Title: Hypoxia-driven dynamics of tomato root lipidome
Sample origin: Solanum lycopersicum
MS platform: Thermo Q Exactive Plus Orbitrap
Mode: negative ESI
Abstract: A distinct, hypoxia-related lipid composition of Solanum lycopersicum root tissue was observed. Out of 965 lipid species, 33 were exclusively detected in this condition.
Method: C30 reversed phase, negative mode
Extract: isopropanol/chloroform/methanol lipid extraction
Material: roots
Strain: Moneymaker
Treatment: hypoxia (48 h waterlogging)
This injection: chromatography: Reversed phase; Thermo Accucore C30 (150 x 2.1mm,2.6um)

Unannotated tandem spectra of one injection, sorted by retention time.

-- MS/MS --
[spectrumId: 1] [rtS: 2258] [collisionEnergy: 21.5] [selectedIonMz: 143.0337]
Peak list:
99.0436;100
143.0330;91
113.9248;79
60.9082;48

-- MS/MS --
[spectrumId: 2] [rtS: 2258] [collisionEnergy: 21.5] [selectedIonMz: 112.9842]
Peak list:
68.9942;100
112.9842;10

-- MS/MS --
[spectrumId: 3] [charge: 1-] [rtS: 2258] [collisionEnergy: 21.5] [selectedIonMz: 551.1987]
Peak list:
112.9842;100
68.9942;12

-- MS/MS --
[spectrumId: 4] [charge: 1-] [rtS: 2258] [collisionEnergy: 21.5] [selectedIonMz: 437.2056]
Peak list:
112.9842;100
68.9943;9
69.9474;5

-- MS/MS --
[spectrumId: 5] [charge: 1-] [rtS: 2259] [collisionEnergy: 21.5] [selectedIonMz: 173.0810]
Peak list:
173.0810;100
111.0801;62
112.9842;11
129.0910;7
78.9531;6
59.0123;6
129.0544;5
156.8946;4
127.1115;3
155.8866;3
123.9163;3

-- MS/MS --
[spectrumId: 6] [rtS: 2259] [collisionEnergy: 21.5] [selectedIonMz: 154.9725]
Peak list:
112.9842;100
60.9856;26
68.9942;18
58.9900;10

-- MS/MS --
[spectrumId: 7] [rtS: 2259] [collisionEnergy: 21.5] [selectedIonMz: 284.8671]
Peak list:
252.8768;100
112.9844;10
158.8896;9
252.9032;5

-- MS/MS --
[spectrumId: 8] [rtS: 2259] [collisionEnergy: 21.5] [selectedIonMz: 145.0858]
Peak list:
115.9193;100
101.0593;49
145.0859;48
83.0487;48
100.9322;35
99.0800;29
71.0123;26
116.9196;13
59.0122;7
99.9240;7
81.0330;5
127.0385;5
106.9243;4

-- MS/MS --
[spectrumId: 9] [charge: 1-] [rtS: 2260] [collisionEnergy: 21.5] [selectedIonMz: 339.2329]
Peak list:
339.2328;100
163.1114;4

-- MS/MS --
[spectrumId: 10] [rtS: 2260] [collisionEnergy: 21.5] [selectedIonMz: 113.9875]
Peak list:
68.9942;100
69.9976;97
113.9877;20
59.0487;6
57.0329;5

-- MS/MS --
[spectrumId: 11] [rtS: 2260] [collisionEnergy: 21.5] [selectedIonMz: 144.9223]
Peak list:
115.9193;100
83.0487;44
101.0593;37
100.9321;29
99.0802;23
127.0386;5
93.1151;5
81.0327;5

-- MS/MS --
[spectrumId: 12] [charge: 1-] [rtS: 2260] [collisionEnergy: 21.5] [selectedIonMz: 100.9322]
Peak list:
100.9320;100
57.0329;3

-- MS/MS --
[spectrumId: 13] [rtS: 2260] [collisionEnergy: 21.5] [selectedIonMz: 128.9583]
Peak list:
85.0279;100
101.0228;22

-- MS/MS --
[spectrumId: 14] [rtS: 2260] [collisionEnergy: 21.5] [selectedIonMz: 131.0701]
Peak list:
87.0437;100
131.0701;93
85.0646;43
113.9244;23
78.0809;13
65.0254;13

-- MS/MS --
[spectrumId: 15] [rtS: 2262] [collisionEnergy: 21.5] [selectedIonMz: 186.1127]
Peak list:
186.1126;100
125.0958;57
158.8921;22
142.8970;14

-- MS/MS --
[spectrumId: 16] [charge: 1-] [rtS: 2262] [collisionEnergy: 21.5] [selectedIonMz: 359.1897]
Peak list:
71.1013;100
233.1658;94
295.1820;44
112.9843;42
257.2321;22
123.1373;22

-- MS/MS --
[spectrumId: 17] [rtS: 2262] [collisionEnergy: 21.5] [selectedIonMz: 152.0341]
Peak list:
152.0342;100
108.0442;8
122.0356;7
120.8947;3

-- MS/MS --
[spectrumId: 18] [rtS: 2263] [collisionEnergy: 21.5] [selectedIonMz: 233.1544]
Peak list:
233.1524;100
201.9401;34
200.9395;32
138.9988;21
157.8842;11
159.8929;10
112.9842;9
158.8923;6
188.9420;6
200.8654;4
158.8834;4
159.0649;4
201.8640;2
176.9415;2

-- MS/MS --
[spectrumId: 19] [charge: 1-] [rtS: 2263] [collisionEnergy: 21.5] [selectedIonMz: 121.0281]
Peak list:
121.0281;100
94.0284;3
50.9209;2

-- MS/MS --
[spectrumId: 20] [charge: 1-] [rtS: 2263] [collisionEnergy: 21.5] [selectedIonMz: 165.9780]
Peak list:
165.9781;100
122.0598;2
122.0319;2
122.0233;1
145.8934;1
136.8535;1
57.9440;1

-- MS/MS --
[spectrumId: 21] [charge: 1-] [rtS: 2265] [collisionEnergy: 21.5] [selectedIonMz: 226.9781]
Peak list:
112.9842;100
68.9942;8

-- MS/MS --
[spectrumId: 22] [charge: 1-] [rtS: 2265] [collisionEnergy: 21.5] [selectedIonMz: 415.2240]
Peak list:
112.9842;100
212.9109;69
311.8623;58
193.9524;57
361.6767;50

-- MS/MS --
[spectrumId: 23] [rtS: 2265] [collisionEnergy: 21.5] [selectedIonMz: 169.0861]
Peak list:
125.0959;100
169.0860;45
70.9057;18
125.0591;12
97.0644;10
71.0489;8
123.0803;6

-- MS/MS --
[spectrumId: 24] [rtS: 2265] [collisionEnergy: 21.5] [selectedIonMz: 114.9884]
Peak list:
68.9942;100
69.0131;96
99.9243;30
114.9883;12
71.0122;8
97.9300;7
69.9975;5
59.0121;5
71.0485;4

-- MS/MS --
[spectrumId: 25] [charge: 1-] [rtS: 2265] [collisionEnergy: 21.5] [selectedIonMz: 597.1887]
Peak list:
158.9744;100
115.9193;47
112.9843;19
100.9322;19

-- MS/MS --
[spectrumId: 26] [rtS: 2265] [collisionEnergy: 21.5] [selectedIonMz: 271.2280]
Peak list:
271.2278;100
112.9842;94

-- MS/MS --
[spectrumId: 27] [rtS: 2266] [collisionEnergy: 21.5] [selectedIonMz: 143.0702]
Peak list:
99.0437;100
143.0698;74
61.9866;49
75.0071;39
79.9446;37

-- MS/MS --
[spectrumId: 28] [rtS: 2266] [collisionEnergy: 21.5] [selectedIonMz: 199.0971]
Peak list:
156.8937;100
199.0963;26
164.8352;21
162.8381;20
155.1061;14
166.8900;12
110.9418;7
182.8586;6
155.0701;5

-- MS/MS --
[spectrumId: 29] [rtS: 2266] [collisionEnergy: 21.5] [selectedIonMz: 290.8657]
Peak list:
258.8756;100
164.8880;12
70.9991;8

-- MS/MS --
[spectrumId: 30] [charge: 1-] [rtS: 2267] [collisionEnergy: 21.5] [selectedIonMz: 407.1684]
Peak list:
112.9842;100
68.9941;7

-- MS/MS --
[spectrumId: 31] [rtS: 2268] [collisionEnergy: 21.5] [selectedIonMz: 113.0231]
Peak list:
68.9942;100

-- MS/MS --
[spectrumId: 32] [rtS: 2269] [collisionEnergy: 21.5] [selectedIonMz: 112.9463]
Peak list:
68.9942;100

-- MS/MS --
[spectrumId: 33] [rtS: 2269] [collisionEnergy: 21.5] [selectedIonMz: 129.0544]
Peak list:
85.0281;100
101.0230;49
129.0549;37
61.9868;29
104.8858;21

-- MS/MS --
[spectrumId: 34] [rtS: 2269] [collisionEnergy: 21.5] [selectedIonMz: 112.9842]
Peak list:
68.9942;100
112.9841;9

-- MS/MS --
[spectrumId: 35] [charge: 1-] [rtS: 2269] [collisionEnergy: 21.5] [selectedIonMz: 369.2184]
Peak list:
69.0687;100
295.1814;96
233.1655;62
232.9863;21
202.1944;4

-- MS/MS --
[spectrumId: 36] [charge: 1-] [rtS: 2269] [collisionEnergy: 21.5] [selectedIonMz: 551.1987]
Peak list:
112.9842;100
68.9942;11

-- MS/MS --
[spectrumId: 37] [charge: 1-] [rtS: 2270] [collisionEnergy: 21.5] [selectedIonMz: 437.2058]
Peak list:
112.9842;100
68.9942;10
69.9482;5

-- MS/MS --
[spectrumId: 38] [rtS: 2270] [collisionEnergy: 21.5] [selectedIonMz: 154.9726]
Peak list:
112.9842;100
60.9856;27
68.9942;18
58.9900;11

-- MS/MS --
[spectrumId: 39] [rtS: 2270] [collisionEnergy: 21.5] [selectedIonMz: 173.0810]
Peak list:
173.0810;100
111.0801;54
112.9843;10
59.0123;7
78.9529;6
129.0907;5
155.8864;4
127.1116;4
129.0546;4
156.8942;4
129.8781;3
155.0703;3

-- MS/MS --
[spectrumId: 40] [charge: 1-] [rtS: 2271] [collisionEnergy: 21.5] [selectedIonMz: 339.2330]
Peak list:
339.2328;100
163.1114;3

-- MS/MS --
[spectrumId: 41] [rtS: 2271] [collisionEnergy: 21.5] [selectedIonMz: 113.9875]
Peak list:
68.9942;100
69.9976;90
113.9875;17
59.0486;6
57.0331;5

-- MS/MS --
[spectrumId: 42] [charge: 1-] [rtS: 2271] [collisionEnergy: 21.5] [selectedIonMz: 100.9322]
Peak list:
100.9321;100
100.9445;61
100.9245;53
99.9243;26
101.0233;3

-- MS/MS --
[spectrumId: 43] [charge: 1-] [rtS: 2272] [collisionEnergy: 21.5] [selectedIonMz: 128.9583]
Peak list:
85.0278;100
101.0229;47
61.9869;26
114.9513;20
68.9144;17

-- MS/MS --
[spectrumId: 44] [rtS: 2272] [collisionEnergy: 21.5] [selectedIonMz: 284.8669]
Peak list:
252.8769;100
112.9844;14
158.8897;14

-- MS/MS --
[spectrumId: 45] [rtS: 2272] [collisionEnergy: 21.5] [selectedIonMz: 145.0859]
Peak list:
115.9193;100
101.0592;63
83.0486;55
100.9322;46
145.0858;45
99.0801;29
116.9194;9
99.9242;8
127.0391;8

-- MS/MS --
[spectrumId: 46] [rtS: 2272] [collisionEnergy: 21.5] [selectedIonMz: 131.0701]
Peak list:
87.0436;100
131.0701;92
85.0644;31
113.9250;22

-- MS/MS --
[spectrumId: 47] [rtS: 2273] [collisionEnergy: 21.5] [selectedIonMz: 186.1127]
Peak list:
186.1126;100
125.0958;56
158.8919;19
142.8969;12
112.9842;4

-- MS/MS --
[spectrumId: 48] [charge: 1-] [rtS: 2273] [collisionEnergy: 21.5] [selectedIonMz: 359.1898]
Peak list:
71.0996;100
233.1652;95
112.9840;72
295.1804;54
198.1203;29

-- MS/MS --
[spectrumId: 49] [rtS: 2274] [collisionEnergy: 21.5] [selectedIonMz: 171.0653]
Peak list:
127.0751;100
112.9841;94
76.9561;60
171.0653;52
74.9603;29
102.9551;20
127.1114;14
127.0385;8
68.9944;8
71.0485;8
117.0077;7
59.0123;7

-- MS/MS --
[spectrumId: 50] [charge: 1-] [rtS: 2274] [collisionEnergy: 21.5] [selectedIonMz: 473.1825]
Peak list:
112.9842;100
70.2099;33
68.9939;8

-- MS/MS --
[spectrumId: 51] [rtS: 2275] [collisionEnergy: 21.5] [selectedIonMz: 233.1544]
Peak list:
233.1523;100
200.9393;33
201.9402;28
138.9987;24
159.8926;10
157.8839;8
112.9842;7
70.0850;7
188.9418;6
158.8923;6
158.8838;4
159.0650;3
201.8646;3
70.0809;3

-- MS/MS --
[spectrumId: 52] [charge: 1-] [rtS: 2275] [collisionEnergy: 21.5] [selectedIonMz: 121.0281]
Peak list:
121.0282;100
70.0843;15
70.0802;6
94.0283;4
63.9040;2

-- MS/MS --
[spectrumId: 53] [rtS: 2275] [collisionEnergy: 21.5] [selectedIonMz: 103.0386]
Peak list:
57.0331;100
103.0387;28
59.0487;25
70.9507;23
61.9868;7

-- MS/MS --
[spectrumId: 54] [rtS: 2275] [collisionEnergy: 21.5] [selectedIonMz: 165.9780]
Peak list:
165.9780;100
166.0494;15
166.0130;3
165.8367;3
166.0860;1

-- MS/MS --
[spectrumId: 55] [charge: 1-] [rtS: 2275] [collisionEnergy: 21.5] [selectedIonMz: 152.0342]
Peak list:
152.0341;100
108.0441;5
78.9573;3
120.8948;3
122.0362;3
123.1054;3
138.1270;2

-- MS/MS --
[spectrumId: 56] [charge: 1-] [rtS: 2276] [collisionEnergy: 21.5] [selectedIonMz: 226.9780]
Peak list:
112.9842;100
68.9942;8

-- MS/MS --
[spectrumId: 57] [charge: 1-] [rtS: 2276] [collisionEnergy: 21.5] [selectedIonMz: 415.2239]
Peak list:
213.9117;100
212.9102;97
241.9153;73
112.9841;67
127.9858;63
413.2216;62
81.0031;55
146.8217;54
56.0445;49

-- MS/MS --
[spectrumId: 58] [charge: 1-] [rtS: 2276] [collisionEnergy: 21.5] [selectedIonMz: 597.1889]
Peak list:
158.9743;100
115.9193;51
112.9842;16
100.9320;16

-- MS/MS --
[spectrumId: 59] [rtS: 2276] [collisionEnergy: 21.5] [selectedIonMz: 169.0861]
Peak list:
125.0958;100
169.0860;40
70.9063;17
125.0593;11
71.0486;8
97.0642;6
83.0487;4

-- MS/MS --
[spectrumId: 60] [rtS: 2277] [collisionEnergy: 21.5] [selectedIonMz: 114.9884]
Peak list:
68.9942;100
69.9452;45
99.9242;39
114.9883;13
71.0122;9
97.9298;9
69.9977;5

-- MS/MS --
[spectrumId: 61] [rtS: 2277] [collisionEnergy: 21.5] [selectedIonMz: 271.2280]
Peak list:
112.9842;100
271.2278;97
68.9942;5
225.2212;4

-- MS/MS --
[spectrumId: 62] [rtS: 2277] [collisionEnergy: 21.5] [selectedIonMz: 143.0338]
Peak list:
82.0727;100
99.0440;95
113.9246;83
60.9479;74
66.8808;71

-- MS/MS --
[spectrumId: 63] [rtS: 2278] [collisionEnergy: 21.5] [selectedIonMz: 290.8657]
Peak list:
258.8757;100
164.8880;11
70.9991;8

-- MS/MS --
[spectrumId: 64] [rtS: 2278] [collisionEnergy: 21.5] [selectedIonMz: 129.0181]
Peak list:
85.0279;100
129.0177;64
101.0226;34

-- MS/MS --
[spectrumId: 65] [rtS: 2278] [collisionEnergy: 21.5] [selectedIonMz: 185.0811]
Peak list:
156.8938;100
140.8987;68
141.0909;47
185.0810;43
125.0961;19
71.0975;18
123.0801;9
97.0642;6

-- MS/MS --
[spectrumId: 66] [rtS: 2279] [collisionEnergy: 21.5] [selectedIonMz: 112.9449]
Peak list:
68.9942;100

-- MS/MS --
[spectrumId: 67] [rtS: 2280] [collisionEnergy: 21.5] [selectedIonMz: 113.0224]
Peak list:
68.9942;100

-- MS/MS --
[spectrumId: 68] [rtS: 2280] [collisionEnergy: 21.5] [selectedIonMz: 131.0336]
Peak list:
87.0436;100
131.0338;42
85.0644;36
113.9246;19
59.0122;14
86.1198;10

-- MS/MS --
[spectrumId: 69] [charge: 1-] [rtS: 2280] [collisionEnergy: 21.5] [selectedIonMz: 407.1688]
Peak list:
112.9842;100
68.9942;8

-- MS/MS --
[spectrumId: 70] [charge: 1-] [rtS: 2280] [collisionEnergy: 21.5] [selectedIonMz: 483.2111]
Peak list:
158.9742;100
112.9840;84
115.9194;27
100.9322;23
207.9051;20
356.2717;16
220.1950;16
51.9479;15
94.0340;14

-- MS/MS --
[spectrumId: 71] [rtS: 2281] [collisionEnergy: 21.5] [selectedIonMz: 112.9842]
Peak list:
68.9942;100
112.9842;10

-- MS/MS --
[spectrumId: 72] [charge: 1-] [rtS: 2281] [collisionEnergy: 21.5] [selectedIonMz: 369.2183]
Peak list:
295.1814;100
69.0690;97
233.1656;59
232.9859;19
112.9845;5
178.0873;4

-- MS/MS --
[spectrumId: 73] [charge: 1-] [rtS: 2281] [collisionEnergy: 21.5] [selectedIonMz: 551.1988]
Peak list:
112.9842;100
68.9942;12

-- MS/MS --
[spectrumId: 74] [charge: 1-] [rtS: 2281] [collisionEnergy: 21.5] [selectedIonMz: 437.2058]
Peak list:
112.9842;100
68.9942;9

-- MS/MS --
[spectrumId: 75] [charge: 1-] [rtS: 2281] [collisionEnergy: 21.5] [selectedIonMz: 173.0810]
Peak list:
173.0811;100
111.0802;56
112.9844;8
129.0909;7
156.8941;7
59.0122;6
129.0539;5
78.9530;5
155.8861;4
129.8783;3
89.0229;3
76.9573;3
127.1113;2

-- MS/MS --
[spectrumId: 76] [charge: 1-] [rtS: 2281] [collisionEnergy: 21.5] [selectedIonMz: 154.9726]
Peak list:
112.9842;100
60.9856;28
68.9942;20
58.9899;11

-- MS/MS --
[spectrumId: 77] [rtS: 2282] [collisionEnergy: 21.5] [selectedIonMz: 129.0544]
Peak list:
85.0279;100
129.0545;54
101.0228;27
61.9867;24
53.9302;15

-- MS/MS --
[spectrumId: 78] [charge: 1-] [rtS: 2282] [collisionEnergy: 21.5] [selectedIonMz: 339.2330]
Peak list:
339.2328;100
163.1114;4

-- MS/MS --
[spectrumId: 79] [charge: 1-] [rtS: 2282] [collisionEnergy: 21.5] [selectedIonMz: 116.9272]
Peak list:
116.9271;100
99.9243;10
73.0280;5
70.8886;2
71.0485;1
100.9244;1
99.0071;1

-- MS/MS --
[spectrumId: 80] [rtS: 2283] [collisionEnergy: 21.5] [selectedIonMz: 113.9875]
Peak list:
68.9942;100
69.9976;86
113.9875;19
57.0330;6
59.0486;5

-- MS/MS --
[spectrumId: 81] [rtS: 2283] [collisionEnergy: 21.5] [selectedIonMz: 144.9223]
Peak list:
115.9193;100
83.0487;55
101.0594;53
100.9321;37
99.0802;28

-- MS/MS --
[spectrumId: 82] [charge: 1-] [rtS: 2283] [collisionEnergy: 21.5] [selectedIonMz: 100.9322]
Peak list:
100.9321;100
57.0331;4

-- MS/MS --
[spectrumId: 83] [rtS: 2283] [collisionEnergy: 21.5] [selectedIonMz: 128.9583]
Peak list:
85.0281;100
101.0230;27
61.9868;21
87.9665;20
71.1020;16
123.9132;15
116.9391;14

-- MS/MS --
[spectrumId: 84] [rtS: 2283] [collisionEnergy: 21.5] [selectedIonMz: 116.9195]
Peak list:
99.9242;100
73.0279;50
100.9243;11
99.0074;8
71.0486;7

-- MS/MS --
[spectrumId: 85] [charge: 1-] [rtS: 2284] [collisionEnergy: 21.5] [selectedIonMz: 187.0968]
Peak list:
187.0968;100
125.0958;47
159.8927;21
158.8920;19
143.8977;15
142.8971;12
99.9245;4
59.0124;3
143.0703;2
126.0993;2
143.1070;2
116.9272;2
125.0593;2

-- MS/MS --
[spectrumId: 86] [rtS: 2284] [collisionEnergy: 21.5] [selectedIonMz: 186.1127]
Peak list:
186.1127;100
125.0958;62
158.8921;25
142.8970;13
142.0944;3
143.0712;3

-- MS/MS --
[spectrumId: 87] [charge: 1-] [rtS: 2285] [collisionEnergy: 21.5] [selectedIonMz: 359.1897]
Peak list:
233.1650;100
112.9841;52
295.1824;49
359.1857;31
169.0035;25
151.8728;25
211.7650;22

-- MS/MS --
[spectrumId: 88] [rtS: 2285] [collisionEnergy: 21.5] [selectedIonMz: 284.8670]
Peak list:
252.8770;100
112.9840;12
158.8895;9

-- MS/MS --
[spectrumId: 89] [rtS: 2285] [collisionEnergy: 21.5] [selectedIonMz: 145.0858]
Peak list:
115.9193;100
69.9844;57
145.0858;49
83.0487;48
101.0593;47
100.9322;38
99.0803;25
116.9196;10
116.9272;7
99.9245;7
115.8907;5

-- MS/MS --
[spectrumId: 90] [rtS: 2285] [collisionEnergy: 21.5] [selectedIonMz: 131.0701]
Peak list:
87.0437;100
131.0701;84
85.0643;43
113.9250;18
113.0224;12
99.9246;11

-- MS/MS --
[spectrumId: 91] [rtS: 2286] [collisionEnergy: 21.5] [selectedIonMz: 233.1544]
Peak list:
233.1525;100
200.9392;30
201.9400;29
138.9987;21
159.8928;10
157.8842;7
158.8923;7
188.9417;6
70.0853;6
112.9841;6
200.8655;4
70.0809;4
159.0653;4
158.8837;3
